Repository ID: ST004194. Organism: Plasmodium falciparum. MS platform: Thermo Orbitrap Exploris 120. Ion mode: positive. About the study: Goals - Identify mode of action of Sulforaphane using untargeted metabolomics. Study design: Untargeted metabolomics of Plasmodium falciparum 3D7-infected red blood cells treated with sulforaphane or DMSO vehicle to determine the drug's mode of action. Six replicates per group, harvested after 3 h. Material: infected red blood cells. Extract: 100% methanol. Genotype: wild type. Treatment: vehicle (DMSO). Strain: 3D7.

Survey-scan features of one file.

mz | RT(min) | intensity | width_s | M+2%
74.096 | 16.89 | 4.2e6 | 9 | -
214.091 | 16.89 | 3.7e6 | 27 | -
227.175 | 16.90 | 1.2e7 | 7 | -
227.175 | 17.09 | 1.2e7 | 7 | -
214.091 | 17.10 | 4.6e6 | 7 | -
74.096 | 17.10 | 4.1e6 | 10 | -
288.093 | 17.12 | 1.1e7 | 109 | 7
90.091 | 17.16 | 4.7e6 | 43 | -
74.096 | 17.16 | 4.2e6 | 12 | -
227.175 | 17.31 | 1.2e7 | 13 | -
214.091 | 17.31 | 4.6e6 | 13 | -
74.096 | 17.44 | 3.9e6 | 10 | -
212.095 | 17.57 | 1.1e8 | 50 | -
74.096 | 17.62 | 4.0e6 | 13 | -
214.091 | 17.63 | 4.9e6 | 10 | -
227.175 | 17.66 | 2.5e7 | 20 | -
613.417 | 17.68 | 2.8e6 | 32 | -
212.095 | 17.74 | 9.3e7 | 6 | -
214.091 | 17.74 | 4.0e6 | 5 | -
349.265 | 17.78 | 4.6e6 | 13 | -
279.159 | 17.80 | 4.8e6 | 7 | -
339.264 | 17.80 | 3.7e6 | 6 | -
276.196 | 17.81 | 1.7e7 | 10 | 2
75.502 | 17.81 | 3.2e6 | 4 | -
272.233 | 17.84 | 3.5e6 | 17 | -
340.260 | 17.89 | 1.8e8 | 28 | -
497.337 | 17.89 | 3.8e6 | 15 | -
209.165 | 17.89 | 2.9e6 | 36 | -
75.502 | 17.92 | 1.5e7 | 5 | -
75.613 | 17.92 | 6.0e6 | 7 | -
498.402 | 17.94 | 1.3e7 | 32 | -
393.311 | 17.95 | 3.7e6 | 23 | -
75.502 | 17.98 | 2.0e7 | 4 | -
475.326 | 18.01 | 5.1e6 | 31 | -
227.175 | 18.03 | 2.4e8 | 36 | 1
462.349 | 18.03 | 4.0e6 | 26 | -
75.613 | 18.06 | 1.2e7 | 8 | -
724.570 | 18.06 | 9.9e6 | 32 | -
499.405 | 18.06 | 3.5e6 | 32 | -
453.343 | 18.10 | 1.5e9 | 24 | 4
470.370 | 18.10 | 9.8e7 | 21 | 4
401.265 | 18.10 | 6.4e7 | 24 | -
696.538 | 18.10 | 3.6e7 | 22 | -
453.845 | 18.10 | 1.5e7 | 32 | -
627.433 | 18.10 | 5.2e6 | 24 | -
679.511 | 18.12 | 7.9e8 | 25 | -
681.518 | 18.12 | 7.2e7 | 25 | -
75.725 | 18.12 | 2.9e6 | 25 | -
453.322 | 18.13 | 1.0e7 | 24 | -
453.376 | 18.13 | 3.1e6 | 14 | -
202.078 | 18.18 | 8.6e6 | 22 | -
679.481 | 18.18 | 5.2e6 | 25 | -
679.473 | 18.18 | 4.6e6 | 22 | -
698.544 | 18.18 | 3.2e6 | 22 | -
680.515 | 18.21 | 3.3e8 | 25 | -
75.502 | 18.21 | 3.7e7 | 14 | -
75.613 | 18.21 | 1.5e7 | 16 | -
453.360 | 18.21 | 9.2e6 | 20 | -
682.521 | 18.23 | 1.0e7 | 25 | -
453.370 | 18.23 | 4.2e6 | 21 | -
905.680 | 18.23 | 3.2e6 | 17 | 14
203.086 | 18.24 | 3.1e6 | 26 | -
75.502 | 18.29 | 3.3e7 | 8 | -
75.502 | 18.32 | 2.1e7 | 3 | -
701.494 | 18.33 | 1.1e7 | 26 | 11
146.980 | 18.33 | 3.0e6 | 11 | -
760.585 | 18.42 | 1.5e7 | 38 | 11
813.684 | 18.42 | 6.9e6 | 80 | -
233.915 | 18.44 | 2.6e7 | 14 | 89
144.982 | 18.44 | 1.2e7 | 25 | 46
324.846 | 18.44 | 8.9e6 | 9 | 43
322.848 | 18.44 | 6.5e6 | 11 | -
237.911 | 18.44 | 4.9e6 | 16 | -
786.601 | 18.44 | 3.7e6 | 39 | -
788.617 | 18.54 | 1.0e7 | 64 | -
75.502 | 18.77 | 2.9e6 | 8 | -
144.982 | 18.95 | 4.9e6 | 5 | -
75.502 | 18.95 | 2.8e6 | 5 | -
144.982 | 19.02 | 5.0e6 | 12 | -
75.502 | 19.23 | 3.1e6 | 20 | -
144.982 | 19.26 | 3.9e6 | 7 | -
75.502 | 19.47 | 3.1e6 | 9 | -
75.502 | 19.60 | 3.4e6 | 14 | -
144.982 | 19.98 | 3.0e6 | 10 | -
81.045 | 20.04 | 3.3e6 | 44 | -
75.502 | 20.08 | 3.4e6 | 17 | -
144.982 | 20.14 | 3.0e6 | 6 | -
212.095 | 20.20 | 1.2e7 | 5 | -
75.502 | 20.20 | 3.3e6 | 8 | -
144.982 | 20.31 | 2.8e6 | 8 | -
75.502 | 20.51 | 3.3e6 | 10 | -
144.982 | 20.75 | 2.9e6 | 16 | -
75.502 | 20.81 | 3.6e6 | 14 | -
162.149 | 20.89 | 2.8e6 | 9 | -
